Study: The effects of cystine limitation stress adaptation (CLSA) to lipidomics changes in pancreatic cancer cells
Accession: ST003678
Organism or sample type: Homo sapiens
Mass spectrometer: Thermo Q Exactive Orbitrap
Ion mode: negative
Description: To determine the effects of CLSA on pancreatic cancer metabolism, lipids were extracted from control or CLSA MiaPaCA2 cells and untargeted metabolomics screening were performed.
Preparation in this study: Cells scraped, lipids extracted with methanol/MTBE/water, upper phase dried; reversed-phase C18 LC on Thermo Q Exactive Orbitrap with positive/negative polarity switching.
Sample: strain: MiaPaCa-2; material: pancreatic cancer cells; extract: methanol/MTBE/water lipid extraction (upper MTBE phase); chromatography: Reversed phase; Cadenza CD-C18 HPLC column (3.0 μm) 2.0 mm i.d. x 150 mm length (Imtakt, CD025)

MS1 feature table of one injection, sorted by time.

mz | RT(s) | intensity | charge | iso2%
421.1720 | 638 | 1.6e5 | - | -
375.1300 | 638 | 1.6e5 | - | -
231.0513 | 638 | 1.6e5 | - | -
435.2240 | 638 | 1.6e5 | - | -
420.1515 | 638 | 1.5e5 | - | -
450.1622 | 638 | 1.5e5 | - | -
310.9312 | 638 | 1.5e5 | - | -
535.2395 | 638 | 1.5e5 | - | -
470.1885 | 638 | 1.5e5 | - | -
269.1030 | 638 | 1.5e5 | - | -
424.1465 | 638 | 1.5e5 | - | -
521.2232 | 638 | 1.1e5 | - | -
595.2981 | 638 | 8.7e4 | - | -
405.2137 | 638 | 8.6e4 | - | -
514.2139 | 638 | 8.5e4 | - | -
438.1622 | 638 | 8.4e4 | - | -
304.1121 | 638 | 8.3e4 | - | -
568.2630 | 638 | 8.2e4 | - | -
331.1765 | 638 | 7.9e4 | - | -
307.0956 | 638 | 7.8e4 | - | -
323.0906 | 638 | 7.7e4 | - | -
320.0989 | 638 | 7.5e4 | - | -
517.1915 | 638 | 7.5e4 | - | -
591.2670 | 638 | 7.5e4 | - | -
171.0308 | 638 | 7.4e4 | - | -
589.2512 | 638 | 7.2e4 | - | -
449.1671 | 638 | 7.1e4 | - | -
473.2393 | 638 | 7.1e4 | - | -
211.0616 | 638 | 7.0e4 | - | -
392.1202 | 638 | 6.7e4 | - | -
471.2238 | 638 | 6.3e4 | - | -
412.1466 | 638 | 6.2e4 | - | -
299.1864 | 638 | 6.2e4 | - | -
491.2500 | 638 | 6.1e4 | - | -
522.2202 | 638 | 6.0e4 | - | -
315.1816 | 638 | 6.0e4 | - | -
536.2364 | 638 | 5.8e4 | - | -
257.0669 | 638 | 5.8e4 | - | -
449.2397 | 638 | 5.5e4 | - | -
285.1709 | 638 | 5.4e4 | - | -
176.8441 | 638 | 5.2e4 | - | -
981.1835 | 641 | 6.0e5 | - | -
345.1559 | 641 | 5.5e5 | 1 | -
391.1617 | 641 | 5.5e5 | - | -
436.1817 | 641 | 4.3e5 | - | -
389.1823 | 641 | 4.2e5 | - | -
408.1512 | 641 | 4.1e5 | - | -
203.0568 | 641 | 3.9e5 | - | -
355.1586 | 641 | 3.9e5 | - | -
417.1771 | 641 | 3.7e5 | - | -
377.1461 | 641 | 3.5e5 | - | -
521.2609 | 641 | 3.5e5 | - | -
243.0875 | 641 | 3.3e5 | - | -
204.9737 | 641 | 3.3e5 | - | -
447.1877 | 641 | 3.0e5 | - | -
379.1615 | 641 | 3.0e5 | - | -
303.1451 | 641 | 2.9e5 | - | -
245.0667 | 641 | 2.8e5 | - | -
363.1666 | 641 | 2.7e5 | - | -
229.1085 | 641 | 2.6e5 | - | -
329.1610 | 641 | 2.6e5 | - | -
217.0721 | 641 | 2.6e5 | - | -
449.2033 | 641 | 2.4e5 | - | -
364.1252 | 641 | 2.3e5 | - | -
315.1087 | 641 | 2.3e5 | - | -
440.1778 | 641 | 2.3e5 | - | -
373.1873 | 641 | 2.2e5 | - | -
336.1304 | 641 | 2.1e5 | - | -
431.1929 | 641 | 2.1e5 | - | -
466.1934 | 641 | 2.0e5 | - | -
329.1244 | 641 | 2.0e5 | - | -
336.0938 | 641 | 2.0e5 | - | -
421.2083 | 641 | 2.0e5 | - | -
445.2084 | 641 | 1.9e5 | - | -
422.1669 | 641 | 1.8e5 | - | -
438.1987 | 641 | 1.8e5 | - | -
424.1827 | 641 | 1.7e5 | - | -
437.2035 | 641 | 1.7e5 | - | -
445.1717 | 641 | 1.7e5 | - | -
291.1451 | 641 | 1.6e5 | - | -
410.1669 | 641 | 1.6e5 | - | -
290.1328 | 641 | 1.6e5 | - | -
434.1668 | 641 | 1.5e5 | - | -
365.1822 | 641 | 1.4e5 | - | -
417.2131 | 641 | 1.4e5 | - | -
593.2827 | 641 | 1.4e5 | - | -
158.0831 | 641 | 1.4e5 | - | -
243.1603 | 641 | 1.4e5 | - | -
387.2027 | 641 | 1.4e5 | - | -
533.2599 | 641 | 1.4e5 | - | -
343.1765 | 641 | 1.4e5 | - | -
323.1349 | 641 | 1.3e5 | - | -
472.8823 | 641 | 1.3e5 | - | -
406.1358 | 641 | 1.1e5 | - | -
519.2080 | 641 | 7.9e4 | - | -
327.1451 | 641 | 7.8e4 | - | -
579.3034 | 641 | 7.6e4 | - | -
361.1139 | 641 | 7.5e4 | - | -
261.1343 | 641 | 7.5e4 | - | -
376.1251 | 641 | 7.5e4 | - | -
362.1452 | 641 | 7.3e4 | - | -
243.1967 | 641 | 7.2e4 | - | -
436.1464 | 641 | 6.9e4 | - | -
260.1220 | 641 | 6.8e4 | - | -
419.0328 | 641 | 6.7e4 | - | -
448.1825 | 641 | 6.3e4 | - | -
383.0151 | 641 | 5.9e4 | - | -
199.1346 | 641 | 5.9e4 | - | -
501.1964 | 641 | 5.6e4 | - | -
497.2245 | 641 | 5.6e4 | - | -
306.1279 | 641 | 5.5e4 | - | -
577.2514 | 641 | 4.9e4 | - | -
519.2447 | 644 | 2.1e5 | - | -
305.1608 | 644 | 1.8e5 | - | -
401.1821 | 644 | 1.7e5 | - | -
476.8765 | 644 | 1.7e5 | - | -
189.0776 | 644 | 1.5e5 | - | -
475.1821 | 644 | 1.4e5 | - | -
489.1977 | 644 | 1.3e5 | - | -
285.1345 | 644 | 1.3e5 | - | -
275.1500 | 644 | 1.3e5 | - | -
489.2347 | 644 | 1.3e5 | - | -
565.2515 | 644 | 1.2e5 | - | -
547.2395 | 644 | 1.1e5 | - | -
159.1035 | 644 | 1.1e5 | - | -
363.1301 | 644 | 1.0e5 | - | -
611.2946 | 644 | 1.0e5 | - | -
451.2185 | 644 | 1.0e5 | - | -
399.1662 | 644 | 1.0e5 | - | -
447.1503 | 644 | 9.8e4 | - | -
317.0882 | 644 | 6.4e4 | - | -
505.2292 | 647 | 1.4e5 | - | -
319.1038 | 647 | 1.4e5 | - | -
419.1562 | 647 | 1.3e5 | - | -
291.1087 | 647 | 1.1e5 | - | -
253.1084 | 647 | 1.1e5 | - | -
287.1500 | 647 | 1.1e5 | - | -
232.9447 | 647 | 1.0e5 | - | -
361.1873 | 647 | 9.3e4 | - | -
584.2576 | 647 | 8.9e4 | - | -
335.1717 | 647 | 8.5e4 | - | -
566.2475 | 647 | 7.9e4 | - | -
517.2292 | 647 | 7.6e4 | - | -
443.1926 | 647 | 7.4e4 | - | -
216.0136 | 647 | 7.4e4 | - | -
413.1821 | 647 | 5.1e4 | - | -
307.1401 | 650 | 1.3e5 | - | -
381.1762 | 650 | 1.1e5 | - | -
331.1035 | 650 | 8.6e4 | - | -
191.0144 | 650 | 8.2e4 | - | -
385.1122 | 650 | 7.6e4 | - | -
507.2449 | 650 | 7.1e4 | - | -
379.1978 | 650 | 6.9e4 | - | -
327.1086 | 650 | 6.6e4 | - | -
337.1510 | 650 | 5.7e4 | - | -
501.2340 | 650 | 5.6e4 | - | -
271.1550 | 650 | 5.6e4 | - | -
144.9244 | 653 | 2.8e5 | - | -
545.2225 | 653 | 5.7e4 | - | -
153.0202 | 653 | 5.3e4 | - | -
313.2387 | 655 | 8.4e4 | - | -
503.1750 | 655 | 6.5e4 | - | -
357.1186 | 655 | 6.2e4 | - | -
233.9306 | 657 | 8.0e4 | - | -
257.1760 | 657 | 5.8e4 | - | -
367.9071 | 660 | 1.0e5 | - | -
328.9039 | 660 | 8.9e4 | - | -
186.0860 | 660 | 4.7e4 | - | -
258.9158 | 663 | 1.6e5 | - | -
229.9375 | 663 | 1.5e5 | - | -
260.9162 | 663 | 1.1e5 | - | -
433.3328 | 663 | 7.2e4 | - | -
338.8595 | 663 | 6.3e4 | - | -
339.0088 | 663 | 5.4e4 | - | -
299.9194 | 664 | 3.0e5 | - | -
192.9294 | 664 | 3.0e5 | - | -
232.9316 | 664 | 2.2e5 | - | -
187.9425 | 664 | 2.1e5 | - | -
189.9323 | 664 | 1.9e5 | - | -
230.9562 | 664 | 1.6e5 | - | -
194.9249 | 664 | 1.2e5 | - | -
256.9554 | 664 | 8.5e4 | - | -
257.9192 | 664 | 5.8e4 | - | -
222.9654 | 664 | 4.9e4 | - | -
429.1388 | 666 | 8.5e4 | - | -
162.0205 | 666 | 4.9e4 | - | -
341.2701 | 666 | 4.8e4 | - | -
348.1301 | 666 | 4.7e4 | - | -
371.0963 | 668 | 7.0e4 | - | -
389.1070 | 668 | 6.4e4 | - | -
366.1410 | 668 | 5.5e4 | - | -
445.1335 | 668 | 5.0e4 | - | -
146.9669 | 670 | 3.8e5 | - | -
401.1072 | 670 | 1.1e5 | - | -
352.1252 | 670 | 7.5e4 | - | -
373.1125 | 670 | 6.7e4 | - | -
402.0068 | 670 | 5.1e4 | - | -
477.3438 | 671 | 2.0e5 | 1 | -
554.2474 | 671 | 7.1e4 | - | -
247.0010 | 675 | 4.8e4 | - | -
